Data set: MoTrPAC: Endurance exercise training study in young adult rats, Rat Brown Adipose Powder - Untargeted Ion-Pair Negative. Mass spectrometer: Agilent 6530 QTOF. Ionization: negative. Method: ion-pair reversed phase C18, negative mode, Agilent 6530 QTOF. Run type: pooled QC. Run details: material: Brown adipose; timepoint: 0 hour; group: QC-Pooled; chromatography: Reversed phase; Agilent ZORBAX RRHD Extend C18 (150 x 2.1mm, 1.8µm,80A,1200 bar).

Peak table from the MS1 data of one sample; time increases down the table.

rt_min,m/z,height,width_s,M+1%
10.43,325.065,4.2e3,5,-
10.43,776.154,3.3e3,6,-
10.43,388.060,3.3e3,4,-
10.43,403.008,2.4e3,6,-
10.44,653.155,1.0e4,6,38
10.44,885.118,4.0e3,8,51
10.44,790.170,3.0e3,9,-
10.44,792.111,2.8e3,6,40
10.44,540.054,2.8e3,8,-
10.44,675.136,2.2e3,5,-
10.44,410.044,2.1e3,5,-
10.49,709.094,6.5e3,7,-
10.49,710.098,6.2e3,6,-
10.49,974.141,2.1e3,7,-
10.51,1009.110,2.9e3,8,48
10.51,731.077,2.3e3,6,-
10.53,928.144,5.5e3,6,48
10.53,1111.116,4.1e3,6,46
10.53,1031.168,3.9e3,12,44
10.53,918.103,2.3e3,9,47
10.54,462.068,8.0e3,6,23
10.54,853.092,3.3e3,5,-
10.54,484.049,3.0e3,6,-
10.54,212.003,2.2e3,4,-
10.54,770.089,2.1e3,6,-
10.54,1133.097,2.1e3,5,-
10.54,481.978,2.0e3,24,-
10.56,804.040,9.1e3,6,32
10.56,427.137,8.6e3,6,27
10.56,528.055,7.4e3,5,18
10.56,713.258,5.3e3,4,42
10.56,515.089,4.7e3,5,-
10.56,922.132,2.6e3,9,45
10.56,874.113,2.5e3,6,66
10.56,861.118,2.4e3,7,-
10.56,800.085,2.4e3,10,-
10.56,798.234,2.3e3,4,-
10.56,600.070,2.2e3,8,-
10.56,512.116,2.1e3,6,-
10.56,845.121,2.0e3,5,-
10.57,803.112,9.5e3,7,-
10.57,826.023,3.7e3,6,-
10.57,732.078,3.2e3,9,28
10.57,825.096,2.5e3,8,-
10.57,509.140,2.0e3,7,-
10.57,1183.135,1.9e3,7,-
10.59,443.125,6.7e3,7,24
10.61,610.113,8.7e3,6,-
10.61,854.127,3.8e3,7,-
10.61,903.112,3.5e3,7,50
10.61,357.007,3.1e3,5,-
10.61,611.135,2.5e3,10,-
10.61,751.100,2.2e3,6,-
10.62,347.150,6.0e3,4,19
10.62,556.059,2.8e3,6,-
10.62,657.096,2.2e3,17,-
10.62,632.096,2.1e3,5,-
10.62,738.117,1.9e3,7,-
10.62,886.075,1.9e3,6,-
10.64,622.991,4.2e3,6,22
10.64,841.092,3.5e3,7,-
10.64,707.969,2.8e3,6,-
10.64,685.986,2.8e3,5,-
10.64,676.091,2.3e3,7,-
10.64,681.064,2.2e3,6,-
10.64,411.149,1.9e3,4,-
10.66,836.121,7.9e3,7,32
10.66,653.113,7.4e3,6,34
10.66,864.091,5.7e3,7,33
10.66,712.068,4.1e3,5,20
10.66,782.131,3.1e3,6,-
10.66,822.109,3.0e3,7,-
10.66,1086.024,2.6e3,6,43
10.66,1108.007,2.1e3,5,-
10.67,521.984,8.2e3,36,-
10.67,707.076,6.2e3,6,34
10.67,826.078,4.6e3,6,35
10.67,823.085,3.4e3,4,45
10.67,858.102,3.2e3,6,-
10.67,651.053,3.1e3,7,-
10.67,731.042,2.2e3,5,-
10.67,675.094,2.2e3,6,-
10.69,933.984,8.8e3,6,33
10.69,909.099,7.7e3,6,35
10.69,709.059,7.6e3,6,29
10.69,786.061,3.9e3,6,36
10.69,810.058,2.8e3,6,51
10.69,1018.964,1.9e3,7,-
10.72,891.110,8.4e3,8,41
10.72,828.115,3.0e3,4,40
10.72,885.091,2.6e3,7,-
10.72,1035.173,2.2e3,7,40
10.74,591.032,5.9e3,7,-
10.74,495.101,5.8e3,5,47
10.74,982.070,4.6e3,8,-
10.74,976.088,2.6e3,8,46
10.74,602.088,2.2e3,6,53
10.74,414.027,2.1e3,6,-
10.76,620.021,5.7e3,7,-
10.76,498.068,2.0e3,5,-
10.77,660.013,7.4e3,8,21
10.79,1145.026,2.3e3,5,-
10.81,665.043,6.5e3,8,-
10.81,514.039,3.9e3,8,-
10.81,776.074,3.6e3,5,-
10.81,750.083,3.5e3,8,-
10.81,940.125,1.9e3,8,-
10.82,213.965,3.9e3,6,-
10.82,504.944,2.7e3,24,-
10.82,417.120,2.1e3,6,-
10.86,484.027,3.1e3,7,31
10.86,480.114,2.2e3,6,-
10.89,755.074,2.4e3,6,-
10.89,758.063,2.1e3,10,-
10.91,634.930,3.2e3,9,-
10.91,881.944,3.0e3,8,-
10.91,989.956,2.9e3,14,32
10.92,352.968,6.3e3,11,-
10.92,859.964,5.6e3,10,18
10.92,628.913,2.8e3,14,-
10.94,1072.913,7.0e3,9,35
10.94,549.952,3.2e3,15,-
10.94,625.941,2.4e3,6,-
10.94,590.949,2.3e3,8,-
10.96,606.931,9.3e3,10,18
10.96,561.907,4.6e3,11,-
10.96,1042.950,2.5e3,7,64
10.96,563.904,2.1e3,9,-
10.96,907.095,1.9e3,9,67
10.97,771.947,9.4e3,6,-
10.97,528.973,7.5e3,14,-
10.97,1068.905,6.9e3,9,38
10.97,621.916,4.6e3,9,28
10.97,520.007,3.8e3,9,-
10.97,624.906,2.5e3,17,-
10.97,625.937,2.2e3,11,-
10.97,623.924,1.9e3,12,-
10.99,652.046,9.6e3,6,24
10.99,1049.985,4.2e3,11,-
10.99,542.990,3.1e3,11,-
10.99,264.952,2.9e3,6,-
10.99,1159.041,2.3e3,7,55
10.99,793.930,1.9e3,7,-
11.01,835.041,5.8e3,5,25
11.01,590.931,4.8e3,11,26
11.01,1080.916,1.9e3,10,35
11.02,558.900,9.2e3,10,22
11.02,1057.950,4.0e3,12,47
11.02,739.203,3.6e3,15,33
11.02,790.136,3.1e3,7,-
11.04,621.901,8.0e3,7,21
11.04,1087.877,4.0e3,8,38
11.04,529.975,2.4e3,12,-
11.04,643.880,2.2e3,9,-
11.04,618.923,2.1e3,11,-
11.04,576.912,2.0e3,7,-
11.06,1078.928,5.1e3,15,40
11.07,1100.913,2.4e3,6,40
11.12,634.930,4.2e3,12,18
11.12,719.907,3.1e3,12,24
11.12,1000.110,2.8e3,10,37
11.12,1147.133,2.7e3,7,64
11.12,222.081,2.2e3,5,-
11.14,784.073,3.8e3,9,29
11.14,772.178,3.1e3,7,-
11.14,804.884,2.0e3,13,-
11.16,146.966,8.1e3,11,-
11.16,683.129,8.0e3,6,32
11.16,1099.124,4.9e3,6,39
11.16,705.110,2.1e3,5,-
11.16,998.096,2.0e3,8,48
11.17,1016.084,2.0e3,9,-
11.21,994.096,4.7e3,6,40
11.21,915.125,2.7e3,7,33
11.21,1002.091,2.4e3,6,-
11.22,132.924,9.0e3,13,-
11.22,800.143,7.0e3,7,38
11.22,100.934,6.1e3,12,-
11.22,115.921,5.1e3,40,-
11.22,63.993,4.6e3,11,-
11.22,194.989,4.5e3,8,-
11.22,395.149,3.9e3,23,-
11.22,130.992,3.2e3,11,-
11.22,116.928,2.9e3,11,-
11.22,241.011,2.8e3,8,-
11.22,590.964,2.1e3,5,-
11.22,792.171,2.0e3,5,-
11.22,823.112,1.9e3,6,-
11.24,1146.069,4.0e3,14,-
11.24,161.914,3.3e3,9,-
11.27,126.989,2.4e3,12,-
11.29,1097.633,7.5e3,6,85
11.29,226.995,5.0e3,5,-
11.29,561.540,3.8e3,8,36
11.29,967.082,3.1e3,13,-
11.29,616.112,2.1e3,7,51
11.31,62.988,3.4e3,10,-
11.31,1129.094,2.5e3,10,-
11.31,1108.622,2.3e3,9,83
11.32,546.076,7.1e3,6,59
11.32,1109.124,5.8e3,7,48
11.32,207.013,3.1e3,6,-
11.34,618.204,2.1e3,5,38
11.34,1101.138,2.1e3,6,-
11.36,1014.153,7.5e3,6,49
11.36,1104.150,6.1e3,10,86
11.36,1115.644,2.8e3,8,42
11.36,1131.105,2.7e3,8,61
11.36,784.149,2.1e3,7,44
11.37,1126.129,3.4e3,5,-
11.37,1015.300,2.0e3,5,-
11.39,1159.103,7.6e3,6,48
11.39,836.075,7.2e3,6,31
11.39,229.941,6.5e3,4,10
11.39,788.090,4.1e3,5,-
11.39,858.057,3.5e3,5,26
11.39,1036.137,3.2e3,6,27
11.41,612.948,4.6e3,20,18
11.41,732.120,2.2e3,5,-
11.41,798.099,2.1e3,7,-
11.41,717.998,2.0e3,6,-
11.42,1103.147,7.4e3,6,-
11.42,719.908,2.2e3,9,-
11.42,1147.101,2.1e3,5,-
11.47,868.048,9.5e3,6,37
11.47,399.323,5.2e3,9,32
11.47,402.298,4.9e3,8,-
11.47,1047.275,4.7e3,6,41
11.47,890.030,4.6e3,6,37
11.47,912.011,2.4e3,7,59
11.47,422.530,2.2e3,7,-
11.49,634.931,2.6e3,12,-
11.49,339.303,2.6e3,7,-
11.49,808.117,2.1e3,8,-
11.49,560.276,2.1e3,6,-
11.51,266.108,2.3e3,5,-
11.52,830.075,2.0e3,7,-
11.54,366.266,9.6e3,7,22
11.54,1026.154,9.2e3,9,47
11.54,1048.135,3.2e3,7,39
11.54,369.240,2.6e3,7,-
11.56,928.126,2.6e3,7,53
11.56,927.123,2.4e3,7,-
11.57,818.012,7.2e3,8,58
11.57,637.287,3.5e3,6,26
11.57,849.508,1.9e3,7,53
11.61,1042.149,7.3e3,6,39
11.61,280.159,2.7e3,15,-
11.61,1064.132,2.6e3,7,65
11.61,866.159,2.5e3,7,45
11.62,784.150,7.7e3,6,38
11.62,869.126,2.0e3,6,-
11.64,878.068,2.0e3,6,31
11.66,856.086,6.8e3,6,36
11.66,1166.151,2.9e3,7,53
11.67,1144.170,8.3e3,7,45
11.67,477.184,6.4e3,5,-
11.67,1188.133,2.0e3,6,49
11.69,168.989,4.5e3,6,-
11.69,560.591,3.6e3,7,43
11.74,1104.176,2.7e3,6,54
11.76,288.978,7.0e3,4,-
11.76,357.312,2.6e3,7,26
11.81,485.335,2.1e3,8,-
11.82,725.117,6.1e3,8,62
11.84,339.302,9.0e3,7,28
11.86,984.996,2.0e3,6,-
11.91,401.899,5.1e3,31,-
11.92,571.854,6.2e3,29,7
11.92,244.986,4.1e3,10,-
11.92,180.990,2.7e3,8,-
11.94,486.876,6.4e3,29,-
11.96,343.260,3.4e3,10,25
11.96,276.992,2.4e3,4,-
12.01,826.787,4.4e3,27,-
12.02,911.764,4.2e3,20,-
12.02,357.312,2.9e3,10,31
12.04,741.809,5.2e3,28,-
12.04,1081.720,2.8e3,21,-
12.04,621.896,2.0e3,20,-
12.06,656.832,5.7e3,29,-
12.06,1166.697,2.4e3,18,-
12.07,996.742,3.5e3,25,-
12.09,141.017,2.5e3,7,-
12.11,432.272,6.2e3,7,26
12.11,1075.703,2.3e3,8,-
12.11,1160.679,2.1e3,5,-
12.11,143.991,1.9e3,8,-
12.12,301.982,3.6e3,12,-
12.12,465.989,3.0e3,7,-
12.12,463.017,2.9e3,31,-
12.12,1069.684,2.1e3,19,-
12.14,217.004,7.6e3,10,-
12.14,381.010,4.7e3,12,-
12.14,299.007,4.4e3,15,-
12.15,899.728,2.7e3,11,-
12.15,456.998,2.2e3,8,31
12.17,219.979,5.6e3,11,-
12.17,310.905,4.8e3,17,-
12.17,374.994,3.4e3,8,-
12.17,383.985,3.0e3,13,-
12.17,729.776,2.7e3,10,-
12.17,377.967,2.7e3,9,-
12.17,474.844,2.2e3,9,-
12.17,243.900,2.0e3,23,-
12.17,984.708,1.9e3,19,-
12.19,222.953,3.3e3,11,-
12.19,836.150,3.0e3,6,25
12.19,559.821,2.7e3,11,-
12.20,565.837,4.6e3,28,-
12.22,650.815,3.8e3,52,-
12.22,644.798,2.7e3,12,-
12.22,814.753,2.5e3,16,-
12.24,395.882,6.3e3,20,-
12.24,480.860,3.8e3,20,-
12.25,389.241,3.3e3,10,40
12.25,119.036,1.9e3,10,-
12.30,735.792,3.8e3,23,-
12.30,430.328,3.2e3,7,38
12.30,427.353,2.1e3,8,-
12.30,386.229,2.0e3,7,-
12.32,242.176,2.6e3,4,-
12.35,820.770,3.6e3,54,-
12.35,905.747,3.1e3,42,-
12.37,210.150,3.5e3,6,-
12.39,408.055,3.3e3,7,-
12.39,990.724,2.3e3,69,-
12.42,249.033,2.6e3,5,-
12.45,1094.082,2.7e3,6,-
12.45,1009.103,2.4e3,7,35
12.45,872.145,2.3e3,7,37
12.45,918.110,2.2e3,6,-
12.45,748.154,2.1e3,7,-
12.47,414.261,8.4e3,6,23
12.47,850.165,6.6e3,6,34
12.47,924.125,3.0e3,6,32
12.57,431.026,2.1e3,28,-
12.59,294.984,3.3e3,4,-
12.59,405.017,2.3e3,29,-
12.59,605.033,2.2e3,10,-
12.59,543.018,2.0e3,11,-
12.60,511.015,2.0e3,19,-
12.62,567.024,2.3e3,11,-
12.64,653.034,2.1e3,9,-
12.64,684.239,2.0e3,7,-
12.64,381.009,2.0e3,34,-
12.64,760.478,2.0e3,6,-
12.65,597.246,3.7e3,5,-
12.65,599.262,2.8e3,7,33
12.65,555.029,2.1e3,14,-
12.67,515.017,2.2e3,9,-
12.67,661.032,2.1e3,10,-
12.67,454.051,2.0e3,5,-
12.69,294.138,2.2e3,5,-
12.69,679.037,2.0e3,16,-
12.70,689.034,2.8e3,9,-
12.70,599.014,2.7e3,10,-
12.70,569.031,2.2e3,19,-
12.72,527.028,2.9e3,17,-
12.72,727.031,2.0e3,20,-
12.75,737.035,2.0e3,7,-
12.77,343.260,2.1e3,8,-
12.79,487.025,2.7e3,15,-
12.79,437.022,2.5e3,22,-
12.79,495.029,2.1e3,21,45
12.80,501.029,2.7e3,17,-
12.80,467.015,1.9e3,17,44
12.82,665.044,2.7e3,7,-
12.82,525.023,2.7e3,6,-
12.84,485.025,2.1e3,10,-
12.85,864.180,4.0e3,7,36
12.85,517.017,3.0e3,21,-
12.85,465.013,2.4e3,36,-
12.85,457.018,1.9e3,7,-
12.87,675.037,2.6e3,12,-
12.87,681.042,2.6e3,13,-
12.87,425.339,2.3e3,7,-
12.87,463.020,2.2e3,36,-
12.87,431.287,2.0e3,10,-
12.89,697.049,2.6e3,11,-
12.89,449.014,2.3e3,58,-
12.90,645.025,4.6e3,21,35
12.90,689.034,3.7e3,21,-
12.90,599.023,3.4e3,7,-
12.90,400.246,2.6e3,4,-
12.92,521.023,3.5e3,32,-
12.92,557.029,3.2e3,22,-
12.94,401.338,2.7e3,7,-
12.94,473.019,2.4e3,12,-
12.95,523.025,3.2e3,17,-
12.95,707.034,2.7e3,7,-
12.95,421.010,2.3e3,24,-
12.95,459.016,2.3e3,8,-
12.95,576.030,2.1e3,26,-
12.97,636.037,2.0e3,6,-
12.99,683.036,2.8e3,9,-
12.99,441.010,2.6e3,20,-
12.99,433.012,2.2e3,13,-
13.00,558.328,4.9e3,5,-
13.00,533.022,4.4e3,58,-
